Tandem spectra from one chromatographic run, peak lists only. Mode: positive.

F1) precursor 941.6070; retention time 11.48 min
| mass | Relative intensity (%) |
| :-: | :-: |
| 309.2748 | 6 |
| 941.6060 | 100 |

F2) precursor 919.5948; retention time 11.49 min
| mass | Relative intensity (%) |
| :-: | :-: |
| 309.2802 | 10 |
| 884.5671 | 4 |
| 919.5915 | 100 |

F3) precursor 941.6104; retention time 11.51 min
| mass | Relative intensity (%) |
| :-: | :-: |
| 309.2769 | 10 |
| 876.0691 | 3 |
| 941.6082 | 100 |

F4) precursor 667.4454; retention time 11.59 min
| mass | Relative intensity (%) |
| :-: | :-: |
| 135.0007 | 6 |
| 226.9511 | 4 |
| 651.4250 | 9 |
| 651.7624 | 5 |
| 667.4461 | 100 |

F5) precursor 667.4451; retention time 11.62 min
| mass | Relative intensity (%) |
| :-: | :-: |
| 135.0009 | 7 |
| 226.9483 | 8 |
| 667.4462 | 100 |

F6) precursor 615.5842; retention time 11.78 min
| mass | Relative intensity (%) |
| :-: | :-: |
| 80.9477 | 6 |
| 90.9764 | 5 |
| 135.0015 | 4 |
| 158.9653 | 9 |
| 615.5795 | 100 |

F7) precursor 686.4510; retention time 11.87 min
| mass | Relative intensity (%) |
| :-: | :-: |
| 226.9490 | 5 |
| 615.5652 | 5 |
| 671.1066 | 5 |
| 686.4474 | 100 |

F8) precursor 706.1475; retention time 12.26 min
| mass | Relative intensity (%) |
| :-: | :-: |
| 135.0017 | 7 |
| 158.9616 | 5 |
| 226.9466 | 14 |
| 704.5027 | 7 |
| 706.1497 | 100 |

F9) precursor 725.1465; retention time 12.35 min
| mass | Relative intensity (%) |
| :-: | :-: |
| 132.9882 | 5 |
| 158.9637 | 6 |
| 216.9186 | 7 |
| 226.9516 | 8 |
| 709.4775 | 7 |
| 709.8154 | 6 |
| 710.1321 | 7 |
| 725.1459 | 100 |

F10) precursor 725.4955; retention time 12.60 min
| mass | Relative intensity (%) |
| :-: | :-: |
| 216.9235 | 7 |
| 226.9476 | 7 |
| 725.4941 | 100 |

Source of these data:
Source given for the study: food metagenome
MS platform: maXis
Study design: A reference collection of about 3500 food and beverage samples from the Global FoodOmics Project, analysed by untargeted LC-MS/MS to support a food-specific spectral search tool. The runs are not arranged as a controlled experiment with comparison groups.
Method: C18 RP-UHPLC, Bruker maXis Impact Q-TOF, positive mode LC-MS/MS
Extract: ethanol
Material: food and beverage
Title: Global Foodomics dataset 3500
